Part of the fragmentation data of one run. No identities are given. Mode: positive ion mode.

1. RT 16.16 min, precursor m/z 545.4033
545.403,1000 540.609,58 540.586,52 530.321,44
536.720,40 508.682,30 540.550,22 541.377,21
355.187,18 86.876,14 513.120,14 446.797,14
257.170,14 441.806,13 525.333,11 486.814,9
529.362,9 542.142,7 527.212,7 413.976,7

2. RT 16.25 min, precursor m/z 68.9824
69.070,1000 68.982,772 69.174,195

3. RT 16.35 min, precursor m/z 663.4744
663.483,1000 551.329,804 495.267,520 607.395,434
497.388,122 552.334,98 151.085,77 496.266,75
168.109,75 103.077,75 57.069,73 647.118,52
104.105,52 192.128,48 167.112,44 601.255,38
608.388,38 100.074,36 117.088,36 86.096,35
440.203,35 89.058,33 221.135,33 479.330,32

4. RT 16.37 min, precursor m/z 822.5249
822.524,1000 754.540,27 453.477,17 425.445,14
755.539,11 476.312,11 413.207,10 398.426,9
817.932,9 790.975,7 502.339,6

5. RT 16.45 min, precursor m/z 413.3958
413.395,1000 395.407,30 349.194,23 381.217,15
367.086,12 364.990,10 411.267,8 381.147,8
186.214,7 308.796,6

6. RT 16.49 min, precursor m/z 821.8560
821.857,1000 425.449,67 397.420,43 812.888,32
426.446,28 817.282,23 820.153,19 815.799,16
502.331,16 369.199,14 767.218,14 436.260,14
754.528,14 757.190,8 798.978,8 345.893,7
426.209,7 518.431,6 425.210,6 602.614,5
429.736,5

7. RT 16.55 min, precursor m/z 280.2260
280.228,1000 57.070,846 112.990,777 217.109,742
193.087,646 108.091,575 264.241,286

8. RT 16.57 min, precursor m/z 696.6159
696.616,1000 270.318,70 690.992,60 465.285,46
691.684,30 664.760,27 390.750,25 271.316,19
660.742,17 427.309,13 242.208,12 688.413,11
426.443,10 368.199,10 71.085,9 676.464,8
690.762,7 110.925,5

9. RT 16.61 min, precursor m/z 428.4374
428.439,1000 340.350,85 396.412,85 411.757,58
58.067,52 158.104,43 411.377,31 411.866,29
85.103,25 315.277,22 395.407,19 357.357,18
283.889,17 251.166,15 339.349,14 333.281,14
365.165,14 360.327,12 400.396,11 308.224,11
412.065,9 358.357,8 392.309,7 341.332,7
411.908,6

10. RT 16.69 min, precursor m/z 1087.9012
425.448,1000 663.483,234 426.451,112 664.487,46

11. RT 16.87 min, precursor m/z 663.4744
663.482,1000 551.328,283 495.268,199 607.395,131
103.074,48 608.397,47 57.070,46 439.203,44
497.384,44 552.337,39 652.887,33 496.268,26
383.143,25 565.656,21 137.130,16 561.583,16
551.276,14 59.046,14 85.065,14 616.065,13
487.294,13

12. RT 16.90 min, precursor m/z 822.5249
822.527,1000 425.448,47 397.415,37 754.539,23
766.471,22 818.540,17 790.506,16 370.367,16
806.482,12 815.041,11 672.893,11 790.544,8
488.962,8 791.478,8 755.130,7 399.408,7
398.426,6 465.311,6 262.775,6 698.764,5

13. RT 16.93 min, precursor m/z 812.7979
812.796,1000 475.462,185 360.325,38 731.620,28
806.734,19 523.481,17 668.232,13 744.539,12
754.548,12 699.096,10 476.469,10 803.465,9
755.522,9 476.370,9 807.825,8 786.476,8
753.470,8 789.903,7

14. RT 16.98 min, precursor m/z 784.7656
184.074,1000 447.431,671 185.077,165 360.324,124
186.079,77 448.437,72

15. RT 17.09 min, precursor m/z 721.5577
184.074,1000 185.078,195 721.559,111 125.000,82
60.079,44 133.087,40

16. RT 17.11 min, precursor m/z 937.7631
453.480,1000 133.102,397 454.481,109 171.101,76
189.114,44 149.098,44

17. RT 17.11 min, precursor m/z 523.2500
523.253,1000 207.143,148 81.072,104 339.707,77
281.061,64 57.032,49 133.083,36 487.343,32
359.180,25 463.304,22 185.074,19 409.933,17
207.212,15 366.853,14 443.372,14

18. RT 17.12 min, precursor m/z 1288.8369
804.555,1000 745.479,178 805.558,164 621.492,51
86.096,46

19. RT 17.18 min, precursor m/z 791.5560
791.556,1000 453.479,241 507.274,220 226.118,122
787.757,94 403.229,69 454.482,61 508.273,54
385.359,39 776.665,31 334.321,28 766.693,28
754.535,27 786.670,16 506.061,15 487.490,14
507.813,13 365.137,13 769.487,13 746.029,13
507.868,11

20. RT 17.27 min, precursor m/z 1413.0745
184.075,1000 1413.073,788 706.539,561 707.545,529
185.080,95 1373.149,88 86.096,82 720.553,50
728.513,48 721.557,48 198.090,47 308.064,44
804.553,44

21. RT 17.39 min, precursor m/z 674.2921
674.292,1000 433.189,506 323.185,482 267.126,479
527.301,438 311.259,402 471.236,398 354.382,199
657.876,189 364.257,177 415.180,169 333.282,146
134.091,142 104.078,140 639.400,138 260.161,129
643.041,122 567.774,119 104.109,116 508.347,114
639.424,112 283.242,102 545.305,98 451.255,98
354.402,95 279.267,94 59.049,90 616.574,90
512.399,89 103.074,81 517.278,79 69.072,79
502.332,78 638.305,76 177.110,64 184.076,61

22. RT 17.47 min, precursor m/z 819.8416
479.495,1000 341.354,825 480.499,119 186.222,50
342.358,47

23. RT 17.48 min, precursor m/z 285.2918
186.221,1000 285.294,983 74.095,795 57.069,165
205.871,163 89.057,146 60.046,50 268.125,47

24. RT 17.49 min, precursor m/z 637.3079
581.245,1000 637.307,373 525.182,187 526.191,70
393.084,58 582.243,57 297.242,46

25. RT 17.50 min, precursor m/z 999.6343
659.289,1000 363.337,185 660.293,176 364.342,41

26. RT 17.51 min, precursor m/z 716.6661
376.321,1000 575.505,182 184.074,144 576.511,49
478.335,49

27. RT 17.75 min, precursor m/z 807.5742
184.074,1000 185.076,129 807.574,121

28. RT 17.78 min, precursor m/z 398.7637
398.765,1000 319.197,93 367.215,42 382.751,22
95.085,17 366.238,10 335.159,9

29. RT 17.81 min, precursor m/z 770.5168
770.518,1000 702.600,47 750.994,47 575.374,38
764.536,36 764.995,29 760.750,28 386.241,23
756.545,19 759.557,19 761.562,17 108.083,17
758.572,17 728.587,16 711.434,14 751.075,12
746.286,11 754.740,10 760.014,10 630.510,9
760.583,8 724.439,7 759.501,7 761.612,7
768.521,6 760.229,6 768.010,6 760.803,5
738.500,5

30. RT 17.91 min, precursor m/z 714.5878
95.051,1000 227.144,993 86.096,980 531.440,916
71.084,910 309.177,894 426.215,845 82.074,733
146.983,733 83.052,722 57.069,721 82.034,692
101.062,691 91.055,670 122.103,654 229.125,653
334.216,606 171.080,564 576.329,552 184.073,551
81.068,547 422.920,540 123.082,528 341.210,518
254.162,501 612.373,488 403.225,469 97.063,462
92.058,456 145.104,454 220.141,451 557.437,450
220.213,422 665.598,417 141.122,414 335.142,411

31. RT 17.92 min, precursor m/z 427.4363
427.434,1000 339.348,197 395.409,108 411.766,30
307.252,18 395.155,15 395.293,11 394.257,9
396.410,8

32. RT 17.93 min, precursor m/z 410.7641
343.196,1000 344.201,234 57.068,102 225.114,69
332.370,64 319.191,63 71.087,63 87.025,59
295.198,52 228.038,49 90.063,49 313.324,48
97.047,46 193.048,44 166.065,43 86.097,43
162.946,42 87.045,40

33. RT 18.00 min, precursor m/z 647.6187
335.304,1000 336.309,121 81.033,110 282.168,73
250.052,62 131.084,55 121.062,46 57.071,46
491.327,45 141.090,43 341.221,43 387.240,43
529.292,42 119.087,41 602.421,40

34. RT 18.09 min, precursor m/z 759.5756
184.074,1000 185.077,173 759.573,127

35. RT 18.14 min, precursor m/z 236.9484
236.948,1000 204.889,259 98.973,158 218.936,137
172.939,102 204.964,98 62.982,91 197.917,62
205.000,61 204.932,55 204.979,54 191.834,50
219.055,49 171.144,41 71.050,37 73.027,34
192.939,34

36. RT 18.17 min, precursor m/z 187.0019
187.002,1000 155.001,242 151.949,190 58.958,116
84.960,66 124.961,61 155.028,50 168.991,31
108.985,30 155.047,23 154.887,15 65.902,14
161.068,13

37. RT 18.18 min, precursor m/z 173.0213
173.020,1000 154.976,108 134.942,69 140.920,58
108.953,57 128.942,53 156.931,49 163.946,42
126.968,38 140.981,36 155.001,31 84.959,28
122.938,27 129.969,22 145.016,16 140.961,15
144.962,14

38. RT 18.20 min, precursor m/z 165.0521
88.968,1000 56.942,514 117.031,496 86.954,476
100.932,472 103.016,427 132.904,403 133.027,254
132.983,153 101.007,145 101.951,140 132.956,116
87.020,113 73.004,104 147.042,102 146.931,96
102.953,83 101.931,81 106.963,80 88.914,77
104.905,62 128.937,53 120.008,45 114.916,42
65.040,40

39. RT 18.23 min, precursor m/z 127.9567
96.938,1000 70.980,553 76.995,438 74.929,400
51.938,398 83.009,369 55.943,321 56.943,318
97.002,297 108.014,260 95.896,239 84.957,232
92.991,228 97.947,204 110.922,197 99.934,157
72.936,129 106.097,106 98.938,57 55.954,56
96.974,49

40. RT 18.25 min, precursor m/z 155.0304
123.003,1000 155.031,275 122.929,106 95.007,84
84.959,48

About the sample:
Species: Mus musculus
Instrument: 6545 Q-TOF LC/MS
Study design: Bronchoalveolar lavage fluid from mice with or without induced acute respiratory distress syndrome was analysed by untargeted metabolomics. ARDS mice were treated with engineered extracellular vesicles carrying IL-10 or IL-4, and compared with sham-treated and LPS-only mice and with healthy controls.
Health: healthy
Material: bronchoalveolar lavage fluid
Extract: chloroform-methanol-water (1:3:1)
Treatment: untreated control
Latitude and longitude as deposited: 40.00 N, 83.02 W
Dataset: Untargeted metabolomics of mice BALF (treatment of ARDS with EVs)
